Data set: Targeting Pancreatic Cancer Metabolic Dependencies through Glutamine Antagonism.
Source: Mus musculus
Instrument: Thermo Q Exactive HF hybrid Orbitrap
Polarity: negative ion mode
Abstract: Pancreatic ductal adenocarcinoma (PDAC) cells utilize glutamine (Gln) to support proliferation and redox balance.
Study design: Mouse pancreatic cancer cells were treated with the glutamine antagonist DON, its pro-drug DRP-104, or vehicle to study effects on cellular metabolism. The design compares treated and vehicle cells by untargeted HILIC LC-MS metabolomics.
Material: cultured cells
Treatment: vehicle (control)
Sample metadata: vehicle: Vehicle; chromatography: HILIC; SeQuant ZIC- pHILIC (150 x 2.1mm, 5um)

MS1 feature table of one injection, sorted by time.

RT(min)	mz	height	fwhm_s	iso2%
14.45	91.0050	4.3e4	20	-
14.45	176.8920	3.9e4	8	-
14.45	174.9038	3.6e4	18	-
14.45	196.9278	3.4e4	60	-
14.45	96.9418	2.7e4	18	-
14.45	154.9738	2.7e4	11	-
14.47	175.9452	3.8e4	25	-
14.47	456.8445	2.7e4	23	-
14.50	294.8794	6.6e4	31	-
14.50	276.8943	6.3e4	39	-
14.50	326.9796	4.3e4	11	-
14.50	158.9432	2.9e4	26	-
14.50	254.8378	2.8e4	18	-
14.50	316.8762	2.7e4	45	-
14.52	185.0296	1.0e5	14	-
14.52	336.8863	6.9e4	30	-
14.52	282.9616	5.7e4	17	-
14.52	235.9124	4.0e4	32	-
14.52	121.9416	3.7e4	7	-
14.52	78.0399	3.7e4	12	-
14.52	254.9857	2.9e4	35	-
14.54	78.9705	1.1e5	16	-
14.54	324.9179	8.9e4	27	-
14.54	282.9522	4.5e4	14	-
14.54	121.8956	3.1e4	8	-
14.54	78.0277	2.7e4	9	-
14.54	313.8897	2.6e4	31	-
14.56	82.9529	4.4e4	53	-
14.56	384.8844	4.2e4	13	-
14.56	78.0159	3.5e4	7	-
14.56	156.9349	2.7e4	76	-
14.59	370.9773	1.2e5	13	-
14.59	126.9037	9.3e4	80	-
14.59	330.9007	4.2e4	30	-
14.59	175.9460	3.2e4	49	-
14.59	220.8989	2.9e4	35	-
14.61	402.0097	1.4e5	20	-
14.61	338.0656	1.1e5	14	-
14.61	340.9392	6.5e4	30	-
14.63	184.9389	1.1e5	18	-
14.63	134.8643	7.1e4	10	-
14.63	288.9587	4.1e4	24	-
14.63	366.9356	3.7e4	18	-
14.65	146.0447	9.1e4	12	-
14.65	118.9504	5.0e4	14	-
14.65	118.9973	4.3e4	16	-
14.67	312.8902	1.6e5	32	-
14.67	185.0307	1.1e5	22	-
14.67	149.0078	4.3e4	17	-
14.67	121.9190	3.2e4	6	-
14.69	96.9509	1.3e5	16	-
14.69	121.9187	3.8e4	9	-
14.69	149.0085	3.1e4	28	-
14.69	154.9459	3.0e4	62	-
14.69	190.0351	3.0e4	18	-
14.69	121.8975	2.9e4	20	-
14.69	78.0166	2.7e4	6	-
14.71	169.0974	3.0e4	33	-
14.71	78.0402	2.9e4	11	-
14.74	78.9709	7.7e4	14	-
14.74	94.9961	7.7e4	15	-
14.74	121.9205	4.1e4	14	-
14.74	121.9424	3.3e4	14	-
14.74	74.0236	3.1e4	41	-
14.74	78.0175	2.6e4	14	-
14.76	132.8667	1.4e5	44	-
14.76	96.9516	8.3e4	9	-
14.76	91.0365	4.3e4	36	-
14.76	195.9990	3.3e4	48	-
14.78	134.8641	7.8e4	16	-
14.78	573.1484	4.1e4	23	-
14.80	236.0227	1.1e5	11	-
14.80	611.4158	2.8e4	11	-
14.84	191.0189	1.3e5	73	-
14.84	305.5694	1.3e5	14	-
14.84	89.0415	8.3e4	94	-
14.84	633.1244	7.4e4	19	-
14.86	306.0660	3.4e4	11	-
14.86	272.0881	3.4e4	16	-
14.86	78.0401	2.9e4	12	-
14.86	714.2414	2.7e4	15	-
14.88	157.1226	3.5e4	19	-
14.88	121.9421	3.1e4	18	-
14.88	78.0180	2.6e4	6	-
14.90	168.9804	1.3e5	10	-
14.90	96.9859	8.9e4	6	-
14.90	209.0294	2.8e4	18	-
14.90	611.4230	2.6e4	8	-
14.90	185.0313	2.6e4	8	-
14.92	78.9709	6.9e4	13	-
14.92	94.9629	6.6e4	6	-
14.92	91.0370	3.1e4	9	-
14.95	121.9186	2.8e4	11	-
14.97	243.0615	5.2e4	13	-
14.97	179.0555	3.7e4	14	-
14.99	96.9509	9.0e4	10	-
14.99	94.9626	7.5e4	10	-
14.99	96.9851	5.6e4	6	-
14.99	588.0726	5.5e4	17	-
14.99	554.1216	2.9e4	14	-
15.01	154.9468	2.6e4	30	-
15.03	535.0822	4.2e4	37	-
15.05	78.9450	1.3e5	15	-
15.05	78.9704	1.2e5	9	-
15.05	88.9715	3.1e4	23	-
15.05	78.0393	3.1e4	14	-
15.07	166.9344	4.9e4	18	-
15.09	322.9288	1.3e5	14	-
15.09	172.9571	1.0e5	42	-
15.09	167.0130	7.9e4	8	-
15.09	158.9431	2.9e4	36	-
15.12	78.9706	1.7e5	9	-
15.12	96.9854	8.7e4	15	-
15.12	167.9773	5.9e4	8	-
15.12	352.9672	4.6e4	13	-
15.12	121.8968	3.4e4	17	-
15.14	324.9178	4.3e4	13	-
15.14	356.8605	3.0e4	19	-
15.16	228.9203	9.4e4	14	-
15.16	246.9405	6.4e4	10	-
15.16	287.9523	4.1e4	15	-
15.16	376.9126	3.4e4	10	-
15.18	167.0133	7.6e4	9	-
15.18	210.9714	5.3e4	15	-
15.18	121.9187	4.7e4	18	-
15.18	306.9076	4.2e4	14	-
15.20	96.9413	8.9e4	5	-
15.20	78.0167	3.3e4	11	-
15.20	78.0394	3.2e4	6	-
15.20	78.0279	3.1e4	10	-
15.22	139.0059	6.2e4	7	-
15.22	118.9505	2.9e4	4	-
15.24	273.0009	1.5e5	12	-
15.24	78.9454	1.0e5	26	-
15.24	96.9752	8.6e4	8	-
15.24	96.9504	7.8e4	13	-
15.24	79.9561	5.4e4	5	-
15.24	348.9012	4.9e4	9	-
15.24	404.0427	4.3e4	12	-
15.24	116.9334	4.2e4	9	-
15.26	96.9847	6.4e4	8	-
15.26	336.8767	4.4e4	9	-
15.26	134.8644	3.7e4	11	-
15.26	270.9244	3.1e4	8	-
15.29	216.9176	1.3e5	10	-
15.29	121.9431	4.9e4	15	-
15.29	238.8997	3.6e4	8	-
15.29	324.9082	3.1e4	10	-
15.31	336.8673	5.7e4	9	-
15.31	78.0384	4.6e4	12	-
15.31	78.0389	2.7e4	15	-
15.31	198.8643	2.6e4	15	-
15.36	121.9204	1.0e5	11	-
15.36	121.8976	8.7e4	7	-
15.36	121.9415	8.3e4	12	-
15.36	78.0162	7.9e4	13	-
15.36	78.0283	6.9e4	11	-
15.36	97.9626	5.2e4	18	-
15.36	174.8940	5.2e4	27	-
15.36	91.0049	4.7e4	27	-
15.36	374.8517	2.7e4	16	-
15.38	98.9365	9.8e4	16	-
15.38	487.6804	5.6e4	5	-
15.38	78.0160	4.6e4	11	-
15.38	196.8718	4.5e4	14	-
15.38	576.7548	3.3e4	14	-
15.38	132.8670	3.2e4	12	-
15.38	156.9254	2.9e4	24	-
15.40	254.8932	9.6e4	14	-
15.40	121.8984	8.2e4	8	-
15.40	78.0290	5.4e4	6	-
15.40	314.8761	4.8e4	13	-
15.40	338.8530	4.7e4	14	-
15.40	96.6680	4.2e4	18	-
15.40	78.0322	3.8e4	5	-
15.40	97.2507	3.7e4	5	-
15.40	78.0429	3.7e4	5	-
15.40	78.0205	3.3e4	8	-
15.40	78.0513	3.3e4	6	-
15.40	78.0058	3.2e4	10	-
15.40	121.9474	3.2e4	15	-
15.40	121.9636	2.7e4	22	-
15.42	236.8826	1.8e5	14	-
15.42	218.9042	1.1e5	17	-
15.42	98.9727	9.7e4	8	-
15.42	78.0170	7.1e4	6	-
15.42	94.9966	7.1e4	17	-
15.42	78.0389	5.0e4	17	-
15.42	96.7521	4.8e4	13	-
15.42	78.0346	4.2e4	6	-
15.42	91.0369	4.1e4	11	-
15.42	196.9733	4.0e4	8	-
15.42	121.9256	3.9e4	9	-
15.42	157.1227	3.5e4	12	-
15.42	174.9793	3.5e4	17	-
15.42	406.0135	3.2e4	15	-
15.42	121.8916	3.1e4	5	-
15.42	78.0414	2.8e4	9	-
15.44	456.8064	1.3e5	14	-
15.44	121.8955	9.2e4	9	-
15.44	78.0398	8.0e4	10	-
15.44	98.9372	7.6e4	15	-
15.44	96.7335	7.5e4	13	-
15.44	97.1851	7.2e4	6	-
15.44	487.6697	6.9e4	5	-
15.44	232.8823	6.2e4	15	-
15.44	78.0272	6.2e4	9	-
15.44	294.8856	4.6e4	17	-
15.44	216.9661	4.4e4	17	-
15.44	121.9162	4.0e4	11	-
15.44	196.8737	3.4e4	12	-
15.44	114.9003	3.4e4	22	-
15.44	179.0549	3.3e4	45	-
15.44	216.8524	3.2e4	11	-
15.44	121.8938	3.1e4	11	-
15.44	472.7803	3.1e4	13	-
15.44	225.7950	3.1e4	52	-
15.44	130.0861	3.0e4	29	-
15.44	121.9238	2.9e4	21	-
15.44	194.2849	2.9e4	12	-
15.44	78.0427	2.7e4	16	-
15.44	218.9130	2.6e4	17	-
15.44	427.9958	2.6e4	18	-
15.46	121.9177	1.0e5	8	-
15.46	78.0392	7.6e4	17	-
15.46	207.8291	4.7e4	24	-
15.46	93.0176	4.3e4	38	-
15.46	216.8503	4.2e4	17	-
15.46	352.8318	4.1e4	13	-
15.46	78.0496	3.2e4	6	-
15.46	133.0134	3.2e4	14	-
15.46	121.8729	3.0e4	9	-
15.49	98.9723	1.2e5	21	-
15.49	121.9401	8.6e4	9	-
15.49	78.0389	8.0e4	6	-
15.49	78.0164	7.6e4	10	-
15.49	78.0277	6.4e4	8	-
15.49	97.1847	6.1e4	9	-
15.49	96.7339	5.6e4	8	-
15.49	196.9720	4.4e4	15	-
15.49	128.0343	3.1e4	17	-
15.49	78.0505	2.8e4	16	-
15.51	290.9668	5.6e4	13	-
15.51	74.0236	3.4e4	30	-
15.51	78.0047	2.9e4	14	-
15.51	458.8024	2.9e4	13	-
15.51	97.2511	2.7e4	6	-
15.53	308.0469	7.1e4	22	-
15.53	121.8970	7.0e4	13	-
15.53	94.9916	4.5e4	81	-
15.55	121.9181	7.9e4	12	-
15.55	238.8906	4.3e4	9	-
15.55	166.9743	3.9e4	16	-
15.55	358.8398	2.6e4	12	-
15.57	138.9694	1.7e5	12	-
15.57	254.9028	1.7e5	26	-
15.57	125.8986	1.5e5	10	-
15.57	216.9178	1.4e5	13	-
15.57	79.9562	1.2e5	6	-
15.57	236.8920	7.8e4	26	-
15.57	336.8674	7.5e4	9	-
15.57	314.8695	3.4e4	13	-
15.57	158.9339	2.8e4	9	-
15.57	158.9331	2.7e4	14	-
15.59	282.9521	1.6e5	12	-
15.59	442.0156	1.2e5	29	-
15.59	94.9961	7.4e4	44	-
15.59	175.9359	6.5e4	29	-
15.59	336.8768	4.1e4	12	-
15.59	238.8998	4.0e4	13	-
15.59	78.0172	3.3e4	6	-
15.61	80.9639	7.9e4	10	-
15.61	352.9574	7.3e4	9	-
15.61	121.9206	5.3e4	8	-
15.61	174.8957	3.9e4	33	-
15.61	78.0182	3.4e4	10	-
15.61	78.0287	3.2e4	8	-
15.61	253.9136	3.1e4	10	-
15.64	404.0426	7.5e4	16	-
15.66	348.9015	8.9e4	13	15
15.66	96.9847	6.7e4	9	-
15.66	165.0187	5.4e4	10	-
15.66	270.9245	5.2e4	16	-
15.66	604.0673	3.1e4	15	-
15.68	254.9904	1.5e5	11	-
15.68	80.9640	8.4e4	25	-
15.68	288.9487	4.7e4	19	-
15.68	330.8908	3.8e4	15	-
15.68	121.0285	3.0e4	10	-
15.70	127.8965	3.8e4	14	-
15.70	158.9427	3.4e4	11	-
15.72	96.9506	7.5e4	16	-
15.72	226.9410	6.6e4	18	-
15.72	133.0132	6.6e4	9	-
15.75	96.9850	4.6e4	6	-
15.77	134.8641	6.4e4	37	-
15.79	314.8793	5.9e4	46	-
15.79	275.0166	2.8e4	37	-
15.79	296.8684	2.7e4	37	-
15.82	118.9410	3.4e4	9	-
15.82	128.0346	3.0e4	11	-
15.84	154.9463	1.0e5	12	-
15.84	87.0075	8.0e4	7	-
15.86	236.9019	1.2e5	49	-
15.86	96.9766	7.7e4	14	-
15.86	118.9503	6.7e4	70	-
15.86	78.0385	3.5e4	10	-
15.86	78.0160	2.9e4	16	-
15.86	174.9886	2.6e4	25	-
15.88	190.9701	1.9e5	7	-
15.88	194.9455	1.4e5	45	-
15.88	216.9276	1.2e5	62	-
15.88	198.9170	8.5e4	64	-
15.88	121.9159	4.9e4	5	-
15.88	205.0345	4.4e4	19	-
15.88	78.0263	3.0e4	7	-
15.88	174.9875	2.7e4	28	-
15.91	78.9707	4.5e4	21	-
15.91	336.8865	4.1e4	42	-
15.93	96.9855	6.3e4	16	-
15.93	78.0379	3.1e4	8	-
15.93	78.0152	3.1e4	5	-
15.93	314.9045	2.7e4	51	-
15.95	121.8937	3.9e4	9	-
15.97	158.9432	6.0e4	27	-
15.97	276.8944	5.0e4	70	-
15.97	472.9755	3.9e4	43	-
15.97	78.0261	3.1e4	8	-
15.97	157.1225	2.9e4	70	-
15.97	413.0243	2.7e4	16	-
15.97	404.1296	2.7e4	16	-
15.99	194.8679	1.2e5	245	-
15.99	482.9595	5.5e4	41	-
15.99	147.0286	5.0e4	33	-
15.99	121.9380	3.9e4	12	-
15.99	78.0149	3.6e4	8	-
15.99	78.0261	3.4e4	9	-
15.99	238.9095	3.0e4	73	-
16.02	87.0075	1.4e5	13	-
16.02	94.9963	8.7e4	18	-
16.02	121.9166	4.6e4	8	-
16.02	94.9916	4.0e4	8	-
16.02	162.9591	3.3e4	23	-
16.02	78.0382	3.1e4	9	-
16.04	78.0275	3.5e4	13	-
16.04	169.0976	3.3e4	40	-
16.06	116.9332	5.8e4	33	-
16.06	372.9693	5.6e4	33	-
16.06	121.9180	5.2e4	5	-
16.06	121.8959	4.1e4	13	-
16.06	220.8989	3.5e4	63	-
16.08	96.9855	6.2e4	16	-
16.08	293.9964	4.1e4	38	-
16.08	179.0553	4.0e4	80	-
16.08	121.9408	3.5e4	5	-
16.08	175.9458	2.8e4	51	-
16.10	94.9630	8.7e4	23	-
16.10	96.9513	6.3e4	17	-
16.10	110.9867	6.0e4	16	-
16.10	111.0292	4.9e4	10	-
16.10	121.9195	4.8e4	5	-
16.10	91.0055	4.6e4	36	-
16.10	78.0394	3.9e4	8	-
16.10	91.0370	3.5e4	8	-
16.10	78.0170	3.1e4	5	-
16.10	230.5287	2.6e4	16	-
16.12	87.0076	1.2e5	12	-
16.12	85.0283	6.9e4	18	-
16.12	78.0399	3.2e4	6	-
16.15	638.0288	1.1e5	21	-
16.15	318.5105	7.7e4	10	-
16.15	308.0568	6.6e4	130	-
16.15	78.0278	3.2e4	13	-
16.17	132.8666	1.2e5	86	-
16.17	89.0416	8.8e4	107	-
16.17	94.9959	8.6e4	22	-
16.17	78.0164	3.8e4	13	-
16.17	78.0401	3.6e4	7	-
16.17	78.9703	3.5e4	20	-
16.17	256.8948	2.7e4	198	-
16.19	114.9003	2.8e4	43	-
16.21	110.9861	5.3e4	14	-
16.21	118.9505	4.5e4	13	-
16.21	260.8916	4.0e4	58	-
16.21	121.8968	3.8e4	16	-
16.23	422.0861	5.6e4	14	-
16.23	121.9188	4.7e4	14	-
16.23	110.9869	4.7e4	14	-
16.23	74.0236	3.6e4	34	-
16.23	78.0170	3.0e4	7	-
16.25	147.0288	2.7e4	84	-
16.28	121.9179	4.3e4	6	-
16.28	78.0398	2.8e4	14	-
16.30	196.9281	7.1e4	142	-
16.30	96.9515	5.2e4	12	-
16.30	111.0291	4.5e4	12	-
16.30	78.9455	3.7e4	12	-
16.30	78.0281	3.1e4	14	-
16.30	286.0123	2.9e4	79	-
16.30	121.8957	2.7e4	8	-
